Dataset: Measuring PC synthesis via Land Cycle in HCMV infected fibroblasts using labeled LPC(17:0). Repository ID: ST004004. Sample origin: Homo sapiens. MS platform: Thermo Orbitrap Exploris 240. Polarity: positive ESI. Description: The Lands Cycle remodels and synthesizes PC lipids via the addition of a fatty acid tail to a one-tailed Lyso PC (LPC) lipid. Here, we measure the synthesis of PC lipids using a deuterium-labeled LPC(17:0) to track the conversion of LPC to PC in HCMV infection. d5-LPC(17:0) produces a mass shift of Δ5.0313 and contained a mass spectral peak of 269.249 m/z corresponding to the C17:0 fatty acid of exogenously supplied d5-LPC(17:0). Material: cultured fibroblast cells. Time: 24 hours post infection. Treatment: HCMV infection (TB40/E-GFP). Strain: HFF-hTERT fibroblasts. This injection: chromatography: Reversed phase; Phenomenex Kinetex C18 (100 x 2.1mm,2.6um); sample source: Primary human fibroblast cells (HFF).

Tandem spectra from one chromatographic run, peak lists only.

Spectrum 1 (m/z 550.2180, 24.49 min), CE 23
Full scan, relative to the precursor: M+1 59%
470.891 (100), 287.683 (87), 357.304 (84), 294.906 (83), 232.250 (82), 121.990 (80), 364.809 (79), 62.980 (76), 201.069 (75), 64.977 (73)

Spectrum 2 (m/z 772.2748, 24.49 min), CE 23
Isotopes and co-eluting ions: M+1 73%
395.434 (100), 152.070 (94), 90.977 (94), 295.267 (91), 188.104 (90), 369.121 (88), 390.468 (85), 205.219 (81), 144.832 (81)

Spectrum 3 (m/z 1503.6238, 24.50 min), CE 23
736.740 (100), 178.817 (96), 314.343 (89), 657.298 (87), 194.779 (83), 710.746 (80), 278.040 (77)

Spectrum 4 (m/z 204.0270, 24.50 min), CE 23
204.027 (100), 201.070 (20), 77.954 (15), 96.073 (15)

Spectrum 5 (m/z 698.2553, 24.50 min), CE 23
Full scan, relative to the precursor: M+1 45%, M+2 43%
295.103 (100), 369.120 (92), 239.095 (83), 221.083 (67), 293.062 (54), 672.801 (54), 300.946 (53), 598.099 (50), 184.006 (50), 272.238 (45), 162.156 (44), 181.799 (43)

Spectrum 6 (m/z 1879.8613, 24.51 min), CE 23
212.486 (100), 1020.550 (99), 261.563 (98), 464.921 (86), 172.087 (85), 245.345 (82), 173.631 (81), 356.165 (80), 179.527 (78), 183.684 (70)

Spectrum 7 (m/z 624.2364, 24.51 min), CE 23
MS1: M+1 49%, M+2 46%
239.094 (100), 447.895 (90), 295.103 (78), 343.259 (76), 287.846 (73), 323.855 (73), 165.018 (68), 85.863 (64)

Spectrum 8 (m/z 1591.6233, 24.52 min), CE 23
1312.288 (100), 1150.725 (100), 1499.516 (93), 1155.572 (89), 253.850 (85), 712.888 (83), 355.133 (82), 534.881 (82), 568.037 (80), 160.933 (79), 911.606 (76)

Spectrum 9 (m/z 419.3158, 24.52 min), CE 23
86.355 (100), 286.195 (91), 250.684 (87), 134.811 (83), 222.130 (83), 75.785 (82), 73.716 (81), 65.218 (80), 138.655 (75), 82.309 (73)

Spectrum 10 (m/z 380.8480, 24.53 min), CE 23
312.860 (100), 280.169 (44), 228.275 (36)

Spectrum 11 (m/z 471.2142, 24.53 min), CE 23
471.211 (100), 220.108 (29), 187.937 (24), 78.968 (22), 421.017 (22), 52.916 (21), 57.990 (20)

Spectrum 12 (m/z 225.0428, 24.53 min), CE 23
225.043 (100), 202.066 (50), 121.997 (30), 60.056 (30)

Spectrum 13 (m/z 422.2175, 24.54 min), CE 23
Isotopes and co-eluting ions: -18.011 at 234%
234.126 (100), 244.177 (99), 327.180 (96), 349.723 (92), 404.835 (91), 169.217 (89)

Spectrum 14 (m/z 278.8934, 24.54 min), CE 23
62.708 (100), 70.246 (100), 246.804 (89), 71.495 (85), 178.454 (81), 143.404 (77), 170.418 (77)

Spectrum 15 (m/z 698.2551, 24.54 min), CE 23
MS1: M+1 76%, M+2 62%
640.375 (100), 512.167 (96), 222.869 (86), 646.195 (85)

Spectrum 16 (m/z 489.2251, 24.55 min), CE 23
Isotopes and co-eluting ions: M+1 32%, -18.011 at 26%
489.225 (100), 418.996 (9), 394.053 (8), 327.025 (7), 382.425 (7), 399.808 (7), 200.817 (6)

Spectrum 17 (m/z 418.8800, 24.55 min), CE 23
299.737 (100), 87.890 (76), 198.210 (75), 213.067 (70)

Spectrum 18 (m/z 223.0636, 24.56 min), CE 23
223.064 (100), 120.338 (18), 131.681 (16), 84.441 (16), 193.558 (15), 55.857 (15), 74.775 (15), 218.120 (15), 71.224 (14)

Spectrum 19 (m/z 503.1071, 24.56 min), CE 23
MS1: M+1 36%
299.062 (100), 415.038 (92), 503.106 (52), 359.029 (50), 365.061 (40), 281.051 (39), 197.988 (38), 431.132 (37), 149.045 (37), 306.341 (34), 146.851 (33), 192.050 (31), 100.054 (31)

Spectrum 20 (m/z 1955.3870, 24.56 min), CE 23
1941.560 (100), 245.494 (95), 478.465 (92), 220.555 (92), 198.673 (87), 194.985 (85), 471.233 (84), 916.237 (84), 215.824 (81), 177.735 (79)

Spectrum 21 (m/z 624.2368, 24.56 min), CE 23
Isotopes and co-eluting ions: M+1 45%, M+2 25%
88.978 (100), 216.218 (94), 450.157 (86), 77.029 (80), 515.402 (80), 117.861 (79), 94.941 (71), 365.924 (69)

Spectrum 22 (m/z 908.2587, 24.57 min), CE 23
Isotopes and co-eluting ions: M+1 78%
552.594 (100), 602.741 (98), 339.803 (96), 679.820 (89), 610.426 (88), 164.175 (88), 900.428 (84), 709.235 (81), 701.208 (80)

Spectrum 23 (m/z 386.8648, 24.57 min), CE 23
254.265 (100), 222.340 (97), 261.415 (95), 89.842 (94), 138.701 (91), 82.720 (90), 125.837 (87), 146.972 (87), 69.871 (86), 139.282 (84), 190.273 (83)

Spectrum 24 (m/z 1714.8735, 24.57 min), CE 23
786.105 (100), 1097.132 (91), 1371.752 (89), 419.686 (87), 1355.953 (87), 734.604 (84), 859.931 (83), 203.071 (81), 1438.587 (80), 154.924 (79), 597.346 (78), 276.837 (77)

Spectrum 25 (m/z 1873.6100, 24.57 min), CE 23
1411.738 (100), 376.610 (94), 391.277 (86), 407.769 (85), 1690.206 (84), 1190.423 (81), 726.119 (80), 438.576 (73)

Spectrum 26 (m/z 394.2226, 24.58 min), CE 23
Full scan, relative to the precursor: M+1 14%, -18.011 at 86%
260.036 (100), 59.073 (81), 107.117 (80)

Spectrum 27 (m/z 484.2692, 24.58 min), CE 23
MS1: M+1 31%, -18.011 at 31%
484.275 (100), 236.762 (73), 183.933 (68), 121.850 (65), 431.757 (64), 336.742 (62), 213.906 (57)

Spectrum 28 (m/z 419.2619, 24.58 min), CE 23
54.697 (100), 106.717 (87), 264.575 (86), 118.441 (85), 177.349 (85), 53.516 (84), 234.118 (83), 200.779 (82), 221.482 (80), 73.334 (78), 53.577 (78), 264.490 (77), 155.969 (76), 71.528 (74)

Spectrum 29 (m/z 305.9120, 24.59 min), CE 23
278.204 (100), 50.323 (92), 99.330 (90), 68.364 (89), 69.882 (86), 94.763 (82), 240.354 (81), 80.657 (81), 199.581 (80), 186.367 (79), 71.222 (78), 68.475 (77), 131.679 (77), 113.949 (74)

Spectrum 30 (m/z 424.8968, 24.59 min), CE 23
214.142 (100), 364.041 (95), 118.874 (92)
